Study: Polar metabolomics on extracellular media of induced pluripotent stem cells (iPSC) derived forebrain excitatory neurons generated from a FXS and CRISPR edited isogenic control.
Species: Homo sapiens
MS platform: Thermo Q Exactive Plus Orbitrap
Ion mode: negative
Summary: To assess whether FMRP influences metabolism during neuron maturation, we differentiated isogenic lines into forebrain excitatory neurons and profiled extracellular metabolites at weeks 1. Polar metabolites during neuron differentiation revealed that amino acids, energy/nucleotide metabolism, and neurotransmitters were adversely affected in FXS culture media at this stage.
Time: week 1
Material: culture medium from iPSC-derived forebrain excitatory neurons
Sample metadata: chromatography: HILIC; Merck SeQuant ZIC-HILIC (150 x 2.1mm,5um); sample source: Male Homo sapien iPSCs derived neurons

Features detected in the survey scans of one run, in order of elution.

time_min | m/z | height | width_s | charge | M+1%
14.30 | 172.062 | 2.3e5 | 20 | - | -
14.30 | 173.046 | 2.2e5 | 19 | - | -
14.30 | 202.073 | 1.9e5 | 22 | - | -
14.30 | 146.035 | 1.8e5 | 20 | - | -
14.30 | 133.040 | 1.7e5 | 20 | - | -
14.30 | 146.071 | 1.6e5 | 20 | - | -
14.30 | 116.024 | 1.6e5 | 20 | - | -
14.30 | 173.082 | 1.4e5 | 26 | - | -
14.30 | 158.046 | 1.4e5 | 20 | - | -
14.30 | 152.046 | 1.2e5 | 22 | - | -
14.30 | 188.057 | 1.2e5 | 20 | - | -
14.30 | 210.078 | 1.2e5 | 19 | - | -
14.30 | 120.019 | 1.2e5 | 20 | - | -
14.30 | 117.020 | 1.2e5 | 19 | - | -
14.30 | 228.089 | 1.2e5 | 22 | - | -
14.30 | 178.061 | 1.2e5 | 10 | - | -
14.30 | 174.066 | 1.1e5 | 17 | - | -
14.30 | 200.057 | 1.1e5 | 17 | - | -
14.30 | 89.013 | 1.1e5 | 12 | - | -
14.30 | 160.062 | 1.0e5 | 17 | - | -
14.30 | 156.056 | 1.0e5 | 17 | - | -
14.30 | 205.073 | 1.0e5 | 19 | - | -
14.30 | 147.030 | 9.7e4 | 19 | - | -
14.30 | 176.046 | 9.5e4 | 9 | - | -
14.30 | 158.035 | 9.2e4 | 22 | - | -
14.30 | 162.078 | 8.9e4 | 19 | - | -
14.30 | 174.078 | 8.8e4 | 19 | - | -
14.30 | 212.094 | 8.8e4 | 20 | - | -
14.30 | 203.093 | 8.6e4 | 19 | - | -
14.30 | 138.030 | 8.5e4 | 22 | - | -
14.30 | 185.046 | 8.4e4 | 19 | - | -
14.30 | 169.051 | 8.3e4 | 19 | - | -
14.30 | 159.030 | 8.0e4 | 22 | - | -
14.30 | 211.073 | 7.8e4 | 17 | - | -
14.30 | 158.071 | 7.4e4 | 20 | - | -
14.30 | 135.019 | 7.4e4 | 20 | - | -
14.30 | 203.057 | 7.4e4 | 20 | - | -
14.30 | 155.035 | 7.3e4 | 19 | - | -
14.30 | 172.051 | 7.2e4 | 12 | - | -
14.30 | 142.040 | 7.2e4 | 20 | - | -
14.30 | 229.084 | 7.2e4 | 19 | - | -
14.30 | 164.082 | 7.1e4 | 20 | - | -
14.30 | 162.030 | 7.1e4 | 19 | - | -
14.30 | 143.035 | 7.0e4 | 17 | - | -
14.30 | 177.041 | 6.9e4 | 12 | - | -
14.30 | 149.035 | 6.5e4 | 22 | - | -
14.30 | 170.046 | 6.4e4 | 19 | - | -
14.30 | 144.019 | 6.4e4 | 12 | - | -
14.30 | 217.073 | 6.0e4 | 33 | - | -
14.30 | 176.082 | 5.9e4 | 20 | - | -
14.30 | 188.093 | 5.9e4 | 16 | - | -
14.30 | 207.088 | 5.8e4 | 12 | - | -
14.30 | 182.046 | 5.6e4 | 30 | - | -
14.30 | 115.029 | 5.3e4 | 12 | - | -
14.30 | 189.041 | 5.3e4 | 15 | - | -
14.30 | 215.093 | 5.2e4 | 10 | - | -
14.30 | 79.029 | 5.2e4 | 19 | - | -
14.30 | 190.062 | 4.8e4 | 39 | - | -
14.30 | 146.046 | 4.7e4 | 20 | - | -
14.30 | 197.083 | 4.7e4 | 20 | - | -
14.30 | 104.024 | 4.6e4 | 7 | - | -
14.30 | 117.045 | 4.5e4 | 20 | - | -
14.30 | 178.073 | 4.4e4 | 13 | - | -
14.30 | 206.068 | 4.3e4 | 16 | - | -
14.30 | 212.057 | 4.3e4 | 28 | - | -
14.30 | 153.030 | 4.2e4 | 10 | - | -
14.30 | 215.057 | 4.2e4 | 9 | - | -
14.30 | 108.032 | 4.0e4 | 15 | - | -
14.30 | 197.058 | 4.0e4 | 6 | - | -
14.30 | 163.050 | 3.8e4 | 7 | - | -
14.30 | 141.030 | 3.6e4 | 22 | - | -
14.30 | 204.077 | 3.6e4 | 6 | - | -
14.30 | 94.040 | 3.6e4 | 19 | - | -
14.30 | 119.035 | 3.6e4 | 6 | - | -
14.30 | 137.054 | 3.6e4 | 7 | - | -
14.30 | 256.084 | 3.6e4 | 12 | - | -
14.30 | 126.030 | 3.6e4 | 33 | - | -
14.30 | 268.096 | 3.5e4 | 7 | - | -
14.30 | 201.089 | 3.5e4 | 22 | - | -
14.30 | 186.067 | 3.5e4 | 20 | - | -
14.30 | 95.060 | 3.3e4 | 13 | - | -
14.30 | 168.041 | 3.2e4 | 17 | - | -
14.30 | 149.082 | 3.2e4 | 10 | - | -
14.30 | 180.041 | 3.0e4 | 13 | - | -
14.30 | 168.077 | 3.0e4 | 7 | - | -
14.30 | 174.041 | 3.0e4 | 13 | - | -
14.33 | 94.003 | 1.2e5 | 7 | - | -
14.33 | 137.046 | 7.2e4 | 17 | - | -
14.33 | 97.003 | 4.7e4 | 10 | - | -
14.33 | 141.066 | 4.4e4 | 20 | - | -
14.33 | 220.084 | 4.3e4 | 19 | - | -
14.33 | 76.003 | 3.9e4 | 25 | - | -
14.33 | 115.014 | 3.7e4 | 39 | - | -
14.33 | 172.976 | 3.6e4 | 115 | - | -
14.33 | 220.101 | 3.5e4 | 6 | - | -
14.33 | 234.100 | 3.4e4 | 9 | - | -
14.33 | 221.068 | 3.1e4 | 10 | - | -
14.42 | 161.913 | 3.3e4 | 7 | - | -
14.45 | 160.892 | 3.0e4 | 28 | - | -
14.47 | 119.034 | 4.0e4 | 7 | - | -
